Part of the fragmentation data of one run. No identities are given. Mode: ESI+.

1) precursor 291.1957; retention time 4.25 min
strong (>30%): 135.0805 291.1951 81.0704 109.0651 93.0704 149.0961 79.0547 107.0858 119.0857 67.0549 105.0702 95.0859 121.1014 273.1846 145.1013 131.0855 133.1010 161.0961 109.1015 57.0342 117.0700 91.0545

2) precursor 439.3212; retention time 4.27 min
strong (>30%): 201.1273 215.1429
medium (5-30%): 202.1307 203.1430 109.1014 199.1117 187.1118 133.1012 189.1640 107.0859 439.3206 121.1014 95.0858 187.1478 173.1320 119.0857 159.0804
weak (<5%): 145.1011 216.1469 186.1038 135.1167 81.0703

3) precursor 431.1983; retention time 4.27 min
strong (>30%): 220.0868 431.1974 313.1445
medium (5-30%): 237.1133 314.1477 195.0915 221.0901
weak (<5%): 238.1166 119.0603 95.0856 109.1013

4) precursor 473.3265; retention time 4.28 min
strong (>30%): 133.1010 95.0857 217.1220 107.0857 121.1011 109.1014 159.1164 205.1585 187.1480 173.1325 119.0858 235.1323 205.1224 189.1276 147.1170 81.0703 161.1322 219.1382 145.1007 175.1482 135.1166 201.1272

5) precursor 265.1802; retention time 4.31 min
strong (>30%): 73.0289 119.0857 105.0702 171.1168 163.1118 173.1323 159.1165 187.1481 81.0703 193.1590 207.1380 145.1011 95.0858 175.1486 229.1586
medium (5-30%): 131.0856 109.0650 109.1013 183.1168 123.0801 196.1244 107.0859

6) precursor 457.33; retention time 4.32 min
strong (>30%): 201.1273 215.1430
medium (5-30%): 109.1013 107.0858 203.1431 95.0860 119.0857 121.1014 189.1268 133.1011 219.1386 159.1166 123.1167 173.1322 81.0703 202.1309 457.3264 135.1165 125.0964 145.1009 161.1324 93.0701

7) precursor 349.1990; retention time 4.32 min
strong (>30%): 349.1988 127.1116
medium (5-30%): 71.0497 133.1015 145.1012 119.0857 155.1064 107.0857 161.0572 179.1067 81.0703 121.1010 95.0857 147.1164 105.0699 149.0957 67.0548 159.1169 79.0547 109.1013 109.0648 131.0856

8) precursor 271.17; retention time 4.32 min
strong (>30%): 159.0803 271.1692 109.1014 95.0858
medium (5-30%): 121.1013 81.0703 215.1790 135.1168 119.0855 107.0858 175.1478 161.1324 201.1639 123.1170 105.0700 93.0702 149.1323 240.2319 133.1012 187.1481 69.0704 145.1011

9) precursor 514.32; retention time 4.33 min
strong (>30%): 514.3223 471.3079 472.3117
medium (5-30%): 473.3141 315.2285
weak (<5%): 485.3253 486.3256 441.2970 316.2332 107.0857

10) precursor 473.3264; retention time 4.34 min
strong (>30%): 121.1012 133.1012 95.0859 107.0858 109.1015 119.0856 63.9424 135.1168 159.1166 201.1635 187.1481 147.1168 203.1426 205.1586 145.1009 217.1226 473.3222 81.0704 189.1634 173.1328 189.1278 161.1323

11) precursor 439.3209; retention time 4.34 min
strong (>30%): 201.1273 215.1430 187.1480
medium (5-30%): 107.0858 173.1324 121.1013 163.1480 95.0858 202.1305 109.1014 159.1168 133.1013 189.1637 81.0703 119.0857 135.1167 147.1164 123.1169 93.0702 439.3225 216.1465 63.8961

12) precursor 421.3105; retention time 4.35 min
strong (>30%): 201.1273 215.1429 187.1480
medium (5-30%): 173.1324 121.1013 202.1306 159.1167 133.1012 189.1637 119.0856 109.1014 216.1462 107.0858 95.0858 123.1169
weak (<5%): 177.1636 137.0961 421.3083 147.1167 188.1516 403.2990 145.0647

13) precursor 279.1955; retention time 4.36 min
strong (>30%): 109.0650 81.0703 83.0495 95.0858 279.1949 67.0548 109.1013 123.0805 237.1482 107.0857 261.1847 133.1011
medium (5-30%): 55.0549 93.0702 149.0960 121.1011 119.0855 105.0700 149.0233 69.0704 123.1168 159.1165

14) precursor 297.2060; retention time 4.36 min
strong (>30%): 83.0496 279.1951 109.0649 81.0703 95.0858 109.1012 261.1847 123.0806 237.1481 55.0549 93.0703 107.0857 67.0548 149.0960
medium (5-30%): 133.1013 119.0857 121.1013 83.0860 159.1164 123.1166 135.1166 69.0705

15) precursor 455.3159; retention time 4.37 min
strong (>30%): 217.1223
medium (5-30%): 231.1376 203.1066 95.0858 107.0859 133.1013 109.1014 121.1011 64.0087 455.3178 119.0857 201.1270 218.1255 189.1273 203.1434 187.1486 219.1380 81.0704 145.1009 135.1169 147.1164 159.1169

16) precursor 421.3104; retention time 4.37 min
strong (>30%): 201.1273 215.1430 187.1480
medium (5-30%): 173.1324 202.1306 159.1168 121.1013 216.1464 133.1012 119.0857 109.1014 188.1515 95.0859 189.1639 107.0858 145.1011 123.1170 215.1791
weak (<5%): 135.1169 147.1168 81.0703 177.1637

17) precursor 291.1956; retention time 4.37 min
strong (>30%): 109.1014 81.0703 291.1956 93.0702 95.0858 135.0805 119.0856 149.0960 107.0858 67.0549
medium (5-30%): 145.1010 109.0650 147.0804 121.1014 131.0854 105.0701 55.0549 79.0546 133.1012 273.1843 121.0649 91.0546

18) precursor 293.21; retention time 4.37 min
strong (>30%): 81.0704 95.0859 93.0703 67.0549 109.1015 95.0496 121.1013 107.0857 151.1119 293.2107 149.0962 133.1013 79.0547 69.0704 119.0857 275.2003 105.0702 145.1011 131.0855 83.0860 91.0547
medium (5-30%): 147.1169

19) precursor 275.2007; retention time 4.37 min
strong (>30%): 275.2005 133.1012 105.0701 119.0856 147.1168 81.0704 91.0546 93.0703 145.1012 95.0858
medium (5-30%): 159.1166 131.0856 107.0859 67.0549 69.0705 149.0961 55.0549 121.1014 79.0547 161.1325 109.1013 83.0860

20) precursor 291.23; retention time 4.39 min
strong (>30%): 109.1014
medium (5-30%): 81.0703 93.0703 67.0548 119.0857 121.1013 107.0858 95.0859 135.0803 149.0962 133.1012 123.1170 145.1011 79.0547 69.0705 105.0701 147.1168 91.0546 147.0804 131.0856 55.0549 83.0861

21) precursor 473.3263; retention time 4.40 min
strong (>30%): 217.1225 121.1012 95.0859 473.3279 109.1014 107.0859 133.1012 159.1167 119.0856 205.1227 145.1013 135.1169 173.1322 231.1373 187.1482 189.1638 81.0703 147.1167 123.1168 161.1322 201.1635 203.1427

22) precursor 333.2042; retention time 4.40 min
strong (>30%): 333.2035
medium (5-30%): 95.0861 81.0704 93.0702 121.1014 107.0860 161.0959 145.1014 133.1014 109.1013 159.1167 55.0548 135.1169 111.0443 119.0858 147.1173 123.0808 67.0546 69.0706 137.0964 113.9639
weak (<5%): 105.0705

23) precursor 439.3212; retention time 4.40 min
strong (>30%): 201.1275 107.0858 215.1429 95.0859 81.0703 187.1480 125.0962 121.1012 97.1016 133.1012 109.1014 159.1170 93.0702
medium (5-30%): 173.1326 119.0858 135.1169 83.0861 67.0548 189.1637 149.1324 145.1011 163.1479

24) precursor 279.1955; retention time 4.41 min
strong (>30%): 123.0805 81.0703 95.0859 109.1014 67.0548
medium (5-30%): 107.0857 93.0702 121.1013 69.0704 137.0960 133.1012 119.0856 149.0232 135.1168 279.1952 109.0649 123.1168 79.0547 149.0957 105.0701 55.0549 261.1855

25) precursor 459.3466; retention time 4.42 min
strong (>30%): 203.1429 441.3362 95.0859
medium (5-30%): 423.3264 217.1586 109.1013 205.1586 185.1325 189.1637 107.0858 133.1011 175.1480 121.1013 119.0856 204.1461 442.3405 159.1166 161.1323 424.3298 121.0648 187.1479 199.1482

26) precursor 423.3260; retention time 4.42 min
strong (>30%): 187.1482 217.1588 203.1434 95.0859 119.0858 205.1587 159.1168 423.3246 133.1013 109.1015 107.0859 121.1014 201.1638 189.1639 145.1009 63.9192 161.1324 175.1486
medium (5-30%): 135.1166 69.0704 177.1277 81.0703

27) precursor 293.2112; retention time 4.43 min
strong (>30%): 95.0495 149.0960 67.0548 81.0704 55.0550 107.0858 163.1116 93.0703 151.1116 119.0858 79.0547 137.0961 95.0859 107.0493 133.1010 293.2110 109.1014 275.2001 83.0859 145.1011
medium (5-30%): 105.0701 121.1012

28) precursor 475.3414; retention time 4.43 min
strong (>30%): 201.1273 219.1379 215.1430
medium (5-30%): 457.3334 203.1430 109.1014 95.0859 107.0858 121.1012 133.1014 173.1328 145.1010 119.0856 202.1313 220.1416 177.1271 189.1281 159.1170 205.1591 147.1163 81.0703 439.3216

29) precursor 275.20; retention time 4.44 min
strong (>30%): 275.2004 133.1012 105.0702 119.0857 147.1167 81.0704 91.0546 93.0703 107.0858 67.0548 95.0859 131.0856 145.1012 149.0962 159.1169
medium (5-30%): 79.0546 55.0549 69.0705 109.1016 161.1326 121.1012 257.1898

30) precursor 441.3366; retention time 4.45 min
strong (>30%): 203.1429 95.0858
medium (5-30%): 441.3361 109.1013 217.1584 423.3257 185.1323 121.0649 107.0857 121.1012 133.1011 119.0856 205.1586 189.1635 204.1462 175.1479 137.0961 123.1169 135.1166 199.1480 159.1166 161.1323

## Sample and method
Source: Euphorbiaceae
Instrument: Q-Exactive Plus
Preparation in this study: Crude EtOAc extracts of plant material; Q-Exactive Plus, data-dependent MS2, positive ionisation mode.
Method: Q-Exactive Plus, ddMS2, positive mode
Material: plant crude extract
Extract: ethyl acetate
Setting: New Caledonia
Title: New Caledonian Euphorbiaceae part1
Accession: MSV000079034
